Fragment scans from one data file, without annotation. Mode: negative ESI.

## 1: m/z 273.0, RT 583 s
<peaks>
[158.9] 100
[228.9] 30
[114.9] 4
[199.0] 2
</peaks>

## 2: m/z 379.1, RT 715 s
<peaks>
[341.2] 100
[342.1] 31
[343.3] 10
[217.1] 8
</peaks>

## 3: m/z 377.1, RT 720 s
<peaks>
[341.2] 100
[215.1] 8
</peaks>

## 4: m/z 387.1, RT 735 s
<peaks>
[341.1] 100
</peaks>

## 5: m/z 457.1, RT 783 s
<peaks>
[341.2] 100
[439.2] 5
</peaks>

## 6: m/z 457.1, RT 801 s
<peaks>
[341.1] 100
[439.2] 3
</peaks>

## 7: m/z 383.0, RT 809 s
<peaks>
[191.0] 100
[364.9] 24
[341.2] 3
[346.8] 2
</peaks>

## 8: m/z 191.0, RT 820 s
<peaks>
[110.9] 100
[173.0] 25
</peaks>

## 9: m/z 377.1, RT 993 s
<peaks>
[341.2] 100
[215.1] 10
</peaks>

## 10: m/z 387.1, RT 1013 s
<peaks>
[341.2] 100
</peaks>

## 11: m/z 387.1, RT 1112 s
<peaks>
[341.1] 100
</peaks>

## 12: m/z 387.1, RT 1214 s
<peaks>
[341.2] 100
</peaks>

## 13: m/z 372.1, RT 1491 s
<peaks>
[249.1] 100
[231.1] 2
</peaks>

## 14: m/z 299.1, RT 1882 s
<peaks>
[136.9] 100
[239.1] 99
[179.0] 86
[209.1] 21
[253.1] 10
[151.1] 6
[113.0] 4
[93.0] 4
</peaks>

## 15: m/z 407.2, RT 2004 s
<peaks>
[203.1] 100
[361.2] 3
[389.2] 2
</peaks>

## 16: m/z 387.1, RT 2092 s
<peaks>
[267.1] 100
[249.1] 60
[341.2] 44
[179.0] 14
[137.0] 10
[211.1] 6
[369.1] 6
</peaks>

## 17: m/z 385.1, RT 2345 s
<peaks>
[223.1] 100
[205.0] 55
[247.0] 53
[265.2] 10
[325.1] 6
[190.0] 4
[164.0] 4
[295.2] 3
[277.1] 2
</peaks>

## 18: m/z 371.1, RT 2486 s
<peaks>
[249.1] 100
[231.1] 5
[353.2] 3
</peaks>

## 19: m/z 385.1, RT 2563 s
<peaks>
[267.1] 100
[249.1] 9
</peaks>

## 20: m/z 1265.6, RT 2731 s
<peaks>
[797.5] 100
[796.8] 11
[635.6] 3
[795.5] 2
</peaks>

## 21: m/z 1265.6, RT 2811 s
<peaks>
[797.4] 100
[487.4] 31
[545.4] 23
[798.5] 11
[811.3] 4
[443.4] 4
[955.5] 4
[599.3] 3
[488.5] 3
[467.2] 2
</peaks>

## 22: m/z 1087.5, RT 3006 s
<peaks>
[620.5] 100
[619.5] 53
[944.3] 8
[621.5] 6
</peaks>

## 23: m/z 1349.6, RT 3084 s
<peaks>
[1305.5] 100
[837.5] 12
</peaks>

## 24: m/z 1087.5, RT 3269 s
<peaks>
[619.5] 100
[487.5] 2
</peaks>

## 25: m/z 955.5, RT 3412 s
<peaks>
[487.4] 100
[488.5] 32
[811.2] 17
[812.3] 7
[323.1] 6
[467.3] 5
[853.2] 3
[443.4] 3
[415.5] 3
[425.4] 2
</peaks>

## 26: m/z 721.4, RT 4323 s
<peaks>
[675.3] 100
[397.2] 11
</peaks>

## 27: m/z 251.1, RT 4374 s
<peaks>
[251.1] 100
[233.1] 20
[223.1] 17
[207.1] 14
[205.2] 11
[208.1] 9
[222.0] 8
[209.1] 6
[163.2] 5
[190.9] 5
[161.0] 5
[177.3] 4
[114.9] 3
[179.0] 3
[89.0] 2
[189.2] 2
[195.4] 2
[149.1] 2
[206.2] 1
[146.8] 1
[221.3] 1
[224.1] 1
</peaks>

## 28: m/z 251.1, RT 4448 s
<peaks>
[251.1] 100
[223.1] 16
[233.0] 10
[208.1] 8
[221.9] 7
[207.1] 7
[191.1] 5
[224.0] 3
[205.1] 3
[189.1] 3
[161.0] 2
[181.0] 2
[136.9] 2
[209.1] 2
[177.2] 2
[221.1] 1
[149.2] 1
[125.2] 1
[235.3] 1
[165.1] 1
[141.0] 1
[186.8] 1
</peaks>

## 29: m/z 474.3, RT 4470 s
<peaks>
[277.3] 100
[214.1] 3
</peaks>

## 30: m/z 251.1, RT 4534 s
<peaks>
[251.1] 100
[223.0] 24
[233.0] 14
[207.1] 11
[222.0] 7
[177.1] 6
[208.0] 5
[209.1] 4
[163.1] 4
[205.1] 4
[191.2] 4
[148.8] 3
[206.1] 3
[179.1] 3
[189.2] 3
[221.1] 3
[161.0] 3
[195.2] 3
[164.9] 2
[181.0] 2
[135.0] 2
[223.9] 2
</peaks>

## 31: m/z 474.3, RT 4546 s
<peaks>
[277.3] 100
[196.0] 3
</peaks>

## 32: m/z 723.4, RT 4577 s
<peaks>
[677.3] 100
[397.2] 9
</peaks>

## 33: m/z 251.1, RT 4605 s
<peaks>
[251.1] 100
[233.1] 25
[207.2] 21
[223.2] 21
[209.1] 11
[208.0] 9
[137.0] 7
[179.1] 7
[222.1] 6
[221.1] 5
[205.0] 5
[190.8] 5
[188.9] 4
[163.0] 3
[82.9] 3
[177.0] 3
[127.1] 3
[213.1] 3
[124.9] 2
[180.1] 2
[197.2] 2
[160.8] 2
</peaks>

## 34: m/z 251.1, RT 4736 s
<peaks>
[251.1] 100
[233.2] 33
[223.1] 30
[207.1] 20
[179.1] 12
[209.3] 10
[194.6] 9
[205.0] 9
[177.1] 9
[215.0] 7
[208.2] 7
[191.1] 6
[221.1] 6
[222.0] 5
[124.8] 5
[149.2] 4
[148.3] 3
[193.1] 3
[163.2] 3
[147.0] 3
[139.0] 3
[97.0] 3
</peaks>

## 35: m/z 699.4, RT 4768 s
<peaks>
[653.2] 100
[397.3] 7
</peaks>

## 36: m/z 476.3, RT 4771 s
<peaks>
[279.3] 100
</peaks>

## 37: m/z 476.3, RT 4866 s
<peaks>
[279.3] 100
[280.3] 34
[196.1] 2
</peaks>

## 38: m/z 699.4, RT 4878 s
<peaks>
[653.2] 100
[397.3] 5
</peaks>

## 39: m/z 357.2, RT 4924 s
<peaks>
[339.3] 100
[341.2] 20
[323.4] 9
[313.4] 5
[311.0] 4
[243.4] 3
[297.3] 3
[283.3] 3
[295.3] 3
[285.3] 3
[229.3] 2
[185.1] 2
[215.1] 2
</peaks>

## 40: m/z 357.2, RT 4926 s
<peaks>
[339.3] 100
[341.3] 21
[323.3] 8
[229.2] 3
[271.3] 3
[299.4] 3
[285.3] 3
[243.3] 3
[295.3] 3
[313.4] 3
[321.2] 3
[215.2] 3
[201.1] 2
[297.4] 2
</peaks>

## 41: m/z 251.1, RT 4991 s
<peaks>
[251.1] 100
[233.0] 54
[207.2] 37
[223.1] 26
[205.1] 18
[191.1] 17
[221.0] 13
[209.0] 13
[179.0] 11
[161.2] 11
[95.1] 9
[163.1] 8
[136.9] 7
[177.1] 6
[192.0] 5
[165.0] 5
[148.7] 5
[214.9] 5
[146.0] 4
[203.0] 4
[189.2] 3
[208.1] 3
</peaks>

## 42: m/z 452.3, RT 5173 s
<peaks>
[255.3] 100
[196.0] 2
</peaks>

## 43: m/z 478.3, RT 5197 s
<peaks>
[281.3] 100
</peaks>

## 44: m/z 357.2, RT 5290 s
<peaks>
[339.3] 100
[341.4] 22
[323.4] 10
[285.2] 5
[271.3] 5
[313.3] 4
[311.3] 4
[185.1] 4
[299.2] 3
[187.1] 3
[241.2] 3
[321.5] 3
[297.3] 3
[229.1] 2
[243.1] 2
[257.1] 2
[255.1] 2
</peaks>

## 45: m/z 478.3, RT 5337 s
<peaks>
[281.3] 100
</peaks>

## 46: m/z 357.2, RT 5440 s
<peaks>
[339.2] 100
[341.3] 20
[311.1] 6
[315.2] 6
[323.3] 5
[285.3] 5
[257.3] 5
[283.2] 4
[297.5] 4
[299.4] 4
[321.3] 3
[215.3] 3
[185.2] 3
[243.1] 3
[229.3] 3
[271.4] 2
[201.2] 2
[340.0] 2
[313.3] 2
[301.4] 2
</peaks>

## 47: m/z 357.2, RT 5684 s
<peaks>
[339.2] 100
[341.3] 21
[243.3] 9
[285.2] 8
[323.3] 7
[315.3] 6
[257.3] 6
[299.3] 6
[271.3] 5
[215.1] 3
[259.1] 3
[185.1] 3
[263.4] 3
[297.4] 3
[199.1] 2
[241.2] 2
[201.1] 2
</peaks>

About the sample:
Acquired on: LTQ-FT
